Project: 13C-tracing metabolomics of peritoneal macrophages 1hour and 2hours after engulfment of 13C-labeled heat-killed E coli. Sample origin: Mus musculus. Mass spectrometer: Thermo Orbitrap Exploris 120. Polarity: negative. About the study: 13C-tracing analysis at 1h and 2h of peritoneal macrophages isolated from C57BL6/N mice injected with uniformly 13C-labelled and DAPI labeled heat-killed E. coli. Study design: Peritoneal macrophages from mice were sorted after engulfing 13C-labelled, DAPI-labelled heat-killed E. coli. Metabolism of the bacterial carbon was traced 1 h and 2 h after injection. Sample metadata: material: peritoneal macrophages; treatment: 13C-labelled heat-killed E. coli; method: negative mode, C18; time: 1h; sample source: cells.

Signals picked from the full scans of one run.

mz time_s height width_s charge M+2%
292.081 31 1.5e6 2 - -
583.174 31 1.5e6 2 1 -
329.532 31 1.1e6 2 - -
351.997 31 8.2e5 2 - -
164.012 32 6.2e7 2 2 -
329.030 32 5.4e7 2 1 1
621.121 32 6.5e6 2 1 5
174.041 32 5.1e6 1 1 -
477.076 32 4.4e6 2 1 5
202.079 32 3.3e6 13 - -
659.068 32 3.2e6 2 1 6
389.051 32 1.8e6 2 1 -
352.996 32 1.4e6 2 - -
111.009 32 1.3e6 2 1 -
166.008 32 1.1e6 3 2 -
173.009 32 1.1e6 2 - -
333.023 32 1.1e6 2 1 -
494.049 32 1.0e6 2 - -
405.028 32 1.0e6 2 - -
351.012 32 9.5e5 3 1 -
678.040 32 9.3e5 2 - -
349.004 32 8.2e5 3 - -
402.995 32 8.0e5 3 1 -
133.014 32 4.5e6 2 1 1
606.074 32 1.3e6 2 1 -
565.048 32 7.6e5 2 1 -
145.963 32 1.7e6 1 - -
210.029 32 1.0e6 2 - -
313.053 33 1.4e7 2 1 13
156.023 33 1.8e6 2 2 -
461.082 33 1.5e6 2 1 -
643.090 33 1.1e6 1 1 23
605.144 33 9.5e5 1 1 -
145.963 33 1.6e6 2 - -
427.007 33 4.8e6 2 1 3
259.022 33 3.1e6 3 1 -
411.030 34 2.7e6 2 1 14
153.869 34 2.6e6 2 - -
524.984 34 2.0e6 2 1 -
155.866 34 1.8e6 1 - -
444.980 34 1.6e6 2 - -
389.060 34 5.4e6 2 1 3
229.012 34 2.8e6 3 1 -
233.078 34 1.0e6 3 - -
542.957 34 9.3e5 2 1 45
356.999 34 8.2e5 2 - -
539.949 34 8.2e5 2 - -
96.970 34 8.5e7 1 - -
194.947 34 2.9e7 2 - -
176.936 34 2.3e7 2 - -
146.046 34 1.1e7 3 1 -
132.030 34 8.6e6 2 1 1
184.986 34 6.7e6 2 1 2
292.923 34 5.7e6 2 - -
196.895 34 3.2e6 1 - -
558.065 34 2.4e6 3 1 -
135.030 34 1.8e6 1 - -
422.071 34 9.9e5 2 - -
244.023 34 9.3e5 2 - -
390.900 34 8.3e5 1 - -
158.925 34 8.1e5 2 - -
314.905 34 8.0e5 2 - -
78.959 34 1.2e7 1 - -
115.004 34 4.5e6 1 - -
147.030 34 1.0e6 2 - -
129.019 35 1.6e6 2 - -
170.833 35 1.4e6 2 - -
282.963 35 9.2e5 2 - -
96.970 35 1.0e8 1 1 1
324.094 35 4.5e7 2 1 2
134.943 35 8.9e6 2 - -
360.070 35 2.7e6 2 1 29
140.012 35 2.2e6 2 - -
135.895 35 1.0e6 2 - -
245.043 35 9.7e5 2 - -
168.836 35 9.6e5 2 - -
111.009 35 9.1e5 2 - -
172.830 35 8.9e5 2 - -
237.989 35 8.4e5 2 - -
175.025 35 1.9e8 1 1 1
132.946 35 2.6e7 2 - -
176.028 35 1.4e7 1 1 -
78.959 35 1.2e7 1 - -
134.895 35 9.1e6 3 - -
115.004 35 8.0e6 1 1 -
308.099 35 6.4e6 1 1 -
323.029 35 6.1e6 1 1 -
196.895 35 3.7e6 1 - -
173.009 35 1.4e6 2 - -
128.035 35 1.4e6 2 - -
208.986 35 1.3e6 2 - -
342.000 35 1.0e6 3 - -
421.006 35 9.5e5 2 1 -
87.009 35 9.1e5 2 - -
142.999 35 7.8e5 2 - -
343.995 35 1.7e7 2 1 2
362.051 35 3.6e6 1 1 -
89.024 35 3.4e6 2 - -
347.040 35 3.0e6 1 - -
136.892 35 2.9e6 1 - -
226.996 35 2.2e6 2 - -
300.040 35 1.5e6 1 - -
306.077 36 1.7e7 1 1 3
154.928 36 5.2e6 1 - -
191.067 36 3.3e6 1 - -
232.094 36 2.2e6 1 - -
205.083 36 2.0e6 1 - -
156.925 36 1.9e6 1 - -
161.057 36 1.8e6 1 - -
202.083 36 1.4e6 1 - -
216.928 36 1.4e6 1 - -
218.078 36 1.3e6 1 - -
131.046 36 1.0e6 1 - -
216.099 36 1.0e6 1 - -
92.928 36 1.4e7 1 - -
94.925 36 8.9e6 1 - -
328.059 36 1.4e6 1 - -
234.869 36 1.1e6 1 - -
181.966 36 2.2e6 1 - -
171.028 36 1.0e6 1 - -
145.062 36 8.1e5 2 - -
116.972 37 1.1e7 2 1 35
124.007 37 9.5e6 1 1 4
223.020 37 6.8e6 1 - -
112.986 37 5.9e6 2 - -
102.957 37 5.5e6 2 - -
206.010 37 2.9e6 1 1 -
178.973 37 2.0e6 4 - -
266.963 37 1.8e6 2 1 32
104.954 37 1.8e6 2 - -
191.995 37 1.6e6 1 - -
338.937 37 1.2e6 1 - -
334.951 37 1.1e6 2 - -
164.957 37 1.1e6 2 - -
324.922 37 9.9e5 1 - -
260.976 37 9.9e5 3 - -
194.989 37 9.9e5 8 - -
340.934 37 8.2e5 1 - -
420.940 37 7.7e5 2 - -
186.038 37 7.7e5 1 - -
127.001 37 2.6e7 2 1 -
362.982 37 4.1e6 2 1 38
348.966 37 3.1e6 2 1 31
280.979 37 3.0e6 2 1 34
430.969 37 2.3e6 2 1 33
526.988 37 2.0e6 2 1 30
181.072 37 1.0e6 1 - -
416.954 37 9.8e5 2 - -
268.942 37 9.6e5 3 - -
198.976 37 8.0e5 3 - -
346.056 37 1.6e6 2 1 -
282.958 37 1.4e6 4 - -
594.975 37 1.1e6 3 1 36
364.961 37 9.9e5 3 - -
237.091 37 8.6e5 1 - -
223.020 37 8.5e6 1 1 -
444.985 37 3.1e6 2 1 30
512.972 37 1.6e6 2 1 32
608.991 37 1.2e6 2 1 33
141.017 38 6.6e7 2 1 1
305.023 38 2.0e7 3 1 2
387.026 38 1.8e7 3 1 2
373.010 38 1.2e7 3 1 2
291.007 38 1.1e7 6 1 2
469.029 38 1.0e7 3 1 3
455.014 38 8.0e6 3 1 3
551.032 38 6.1e6 3 1 4
537.017 38 5.5e6 3 1 5
633.036 38 3.2e6 2 1 3
619.020 38 3.0e6 3 1 5
440.998 38 2.8e6 6 1 3
523.001 38 2.1e6 3 1 -
403.000 38 1.9e6 3 1 7
701.023 38 1.7e6 2 1 -
485.003 38 1.6e6 2 1 -
715.039 38 1.5e6 2 1 -
605.004 38 1.4e6 3 1 -
567.006 38 1.4e6 2 1 -
320.997 38 1.3e6 6 1 8
552.991 38 1.2e6 2 1 -
649.010 38 1.1e6 2 1 -
634.994 38 9.7e5 2 1 -
687.007 38 8.0e5 3 1 -
358.995 38 4.2e6 7 - -
209.004 38 3.9e6 3 - -
276.992 38 3.2e6 7 - -
388.984 38 1.3e6 6 - -
470.988 38 1.2e6 3 1 -
116.972 39 3.8e6 1 - -
116.072 39 1.8e6 1 - -
198.075 39 1.5e6 3 - -
184.059 39 8.3e5 1 - -
267.074 40 3.1e6 1 1 -
217.119 40 1.9e6 1 1 -
180.067 40 1.7e6 1 - -
148.044 40 1.3e6 1 - -
230.047 40 1.2e6 1 - -
151.026 40 1.1e6 1 - -
216.031 40 9.0e5 1 1 -
173.093 40 8.1e5 1 - -
124.007 40 1.3e6 3 - -
116.972 40 2.8e6 1 - -
130.087 40 1.2e6 1 - -
141.017 40 6.2e7 5 - -
212.090 40 1.1e6 3 1 -
156.991 40 9.5e5 6 1 -
127.001 41 2.6e7 4 - -
96.970 41 1.7e6 3 - -
112.986 41 5.2e6 6 1 -
209.004 41 3.4e6 3 - -
344.979 41 1.1e6 4 1 -
345.016 42 1.3e6 4 1 -
426.982 42 8.7e5 6 - -
427.019 42 7.8e5 4 - -
331.000 42 1.0e6 5 - -
141.017 43 4.5e7 2 - -
181.009 43 9.6e5 5 - -
99.006 43 1.2e6 4 - -
112.986 44 4.5e6 2 - -
145.963 44 1.6e6 6 - -
116.929 44 1.2e6 2 - -
116.929 45 1.8e6 1 - -
194.906 46 8.6e5 11 - -
116.929 47 1.8e6 1 - -
130.087 47 1.4e6 6 1 -
134.895 48 8.3e5 3 - -
116.929 49 1.8e6 2 - -
116.929 51 1.9e6 3 - -
116.929 52 1.8e6 1 - -
145.963 52 1.3e6 2 - -
145.963 55 1.3e6 4 - -
116.929 55 1.8e6 2 - -
141.017 56 8.7e5 2 - -
116.929 57 1.9e6 3 - -
141.017 61 8.5e5 6 - -
145.963 61 1.3e6 2 - -
145.963 64 1.3e6 3 - -
116.929 64 1.9e6 3 - -
116.929 66 1.9e6 5 - -
145.963 66 1.3e6 3 - -
145.963 69 1.3e6 1 - -
116.929 70 1.8e6 2 - -
145.963 73 1.3e6 9 - -
116.929 74 1.9e6 4 - -
116.929 77 1.8e6 1 - -
116.929 78 1.9e6 2 - -
145.963 81 1.3e6 3 - -
116.929 81 1.9e6 3 - -
145.963 82 1.3e6 3 - -
116.929 84 1.8e6 3 - -
116.929 85 1.8e6 3 - -
145.963 86 1.3e6 1 - -
116.929 87 1.8e6 2 - -
145.963 88 1.2e6 2 - -
145.963 90 1.3e6 4 - -
116.929 90 1.8e6 2 - -
116.929 91 1.7e6 3 - -
145.963 93 1.2e6 2 - -
116.929 94 1.8e6 1 - -
116.929 94 1.6e6 1 - -
145.963 95 1.2e6 3 - -
116.929 96 1.7e6 1 - -
116.929 97 1.7e6 3 - -
145.963 98 1.2e6 2 - -
116.929 98 1.6e6 2 - -
116.929 100 1.6e6 2 - -
145.963 100 1.3e6 5 - -
234.976 101 7.7e5 5 - -
203.082 102 1.3e6 2 1 -
103.040 103 1.3e6 2 1 -
267.081 103 9.2e5 1 1 -
243.171 104 1.8e6 2 1 -
116.929 105 2.0e6 5 - -
207.012 105 1.4e6 1 1 4
145.963 105 1.2e6 1 - -
277.156 105 1.6e6 1 1 -
168.989 105 8.7e5 1 - -
234.976 105 8.3e5 9 - -
235.974 105 8.1e5 18 - -
221.082 106 2.3e6 1 1 -
215.129 106 1.1e6 2 1 -
141.017 106 8.8e5 8 - -
116.929 107 4.2e6 2 - -
241.074 107 7.9e5 2 2 -
145.963 108 1.5e6 4 - -
141.017 108 1.2e6 2 - -
447.187 108 1.1e6 2 1 -
248.080 108 4.2e6 2 2 -
149.061 108 9.0e5 2 1 -
353.032 108 7.6e5 4 1 41
251.096 109 1.2e6 2 1 -
299.044 109 2.8e6 5 1 3
187.134 109 1.0e6 2 1 -
228.161 109 8.0e5 2 1 -
277.051 109 3.1e6 6 1 7
287.080 109 8.4e5 6 - -
141.017 110 1.3e6 2 - -
112.986 110 8.9e5 8 - -
207.106 110 1.7e6 3 - -
443.142 110 9.4e5 5 - -
127.001 110 9.3e5 2 - -
239.078 110 3.5e7 6 1 7
285.083 110 1.2e7 6 1 -
299.099 110 9.4e6 6 - -
275.054 110 7.9e6 6 1 1
533.224 110 2.6e6 2 1 6
221.067 110 1.2e6 6 - -
339.003 110 1.2e6 5 - -
286.083 110 1.1e6 6 - -
134.895 110 9.7e5 4 - -
300.098 110 7.8e5 5 - -
240.077 111 3.3e6 6 1 5
145.963 112 1.6e6 6 - -
242.176 112 1.5e7 2 1 -
116.929 112 7.9e6 3 - -
207.106 112 1.9e6 3 - -
619.261 112 1.4e6 2 1 6
134.895 113 1.4e6 2 - -
243.160 114 2.3e6 2 1 -
253.145 114 7.6e5 2 1 -
207.106 114 2.1e6 6 - -
141.017 114 1.7e6 5 - -
705.298 114 8.2e5 2 1 -
161.100 115 1.1e6 8 - -
277.184 115 2.5e6 2 1 5
237.098 115 1.5e6 9 1 -
283.104 115 8.7e5 9 - -
619.289 115 1.1e6 2 1 -
221.121 116 1.3e7 11 1 1
265.148 116 1.1e7 2 1 5
145.963 116 1.5e6 1 - -
297.153 116 3.4e7 2 1 5
213.150 116 2.9e6 1 - -
215.165 116 1.8e6 2 1 -
213.150 117 4.4e6 2 1 -
291.200 117 1.7e6 2 1 -
145.963 117 1.6e6 3 - -
555.273 117 1.3e6 1 1 -
141.017 117 1.6e6 5 - -
279.164 117 7.7e5 2 1 -
311.169 118 8.5e7 2 1 5
411.094 118 1.1e6 2 1 -
379.156 118 7.6e5 2 1 -
309.174 118 4.0e6 1 1 13
293.176 118 6.6e6 2 1 -
211.127 118 9.3e5 9 - -
353.200 119 3.2e6 2 1 4
277.145 119 1.3e6 2 1 -
325.184 119 6.9e7 2 1 4
293.180 119 2.9e6 1 1 7
509.289 119 2.2e6 2 1 6
421.227 119 8.3e5 1 1 -
425.110 119 8.3e5 2 1 -
397.226 120 1.4e6 2 - -
339.200 121 3.2e7 2 1 4
599.320 121 2.4e6 1 1 -
143.108 121 1.8e6 2 1 -
365.088 121 3.6e6 3 1 6
351.073 121 1.7e6 3 1 6
524.299 121 1.4e6 2 1 -
473.283 121 1.8e6 2 1 -
366.222 121 1.5e6 5 - -
337.206 121 1.5e6 1 1 -
136.892 122 1.6e6 1 - -
747.566 122 1.0e6 14 1 -
145.963 122 1.7e6 2 - -
381.232 122 1.0e6 2 1 -
239.060 123 1.0e7 2 1 9
223.028 123 3.8e6 2 1 9
240.059 123 1.4e6 2 1 -
357.123 123 1.2e6 13 - -
761.581 123 2.3e6 19 - -
239.129 124 1.7e6 2 1 -
243.197 124 1.7e6 2 1 -
366.221 124 2.1e6 3 - -
227.165 125 7.9e5 2 1 -
141.017 125 1.2e6 15 - -
371.138 126 1.2e6 10 1 -
157.123 126 9.4e6 1 1 -
366.221 126 2.8e6 1 - -
157.123 127 1.6e7 1 1 -
487.419 127 5.1e6 2 1 4
419.151 127 4.6e6 18 1 47
463.328 127 1.5e6 2 1 -
429.180 127 1.4e6 11 1 -
473.218 127 1.9e7 2 1 5
459.203 127 5.2e6 2 1 5
449.174 127 3.1e6 2 1 31
383.175 127 1.2e6 14 - -
816.576 127 1.1e6 19 - -
762.585 127 1.1e6 18 - -
389.273 127 1.0e6 13 1 -
446.171 127 9.6e5 13 - -
255.197 127 2.3e6 2 1 -
365.164 128 6.4e6 16 - -
116.929 128 4.8e6 5 - -
211.134 128 4.5e6 2 1 -
443.196 128 8.9e5 13 - -
313.239 128 1.1e6 2 1 -
366.168 129 7.6e5 14 - -
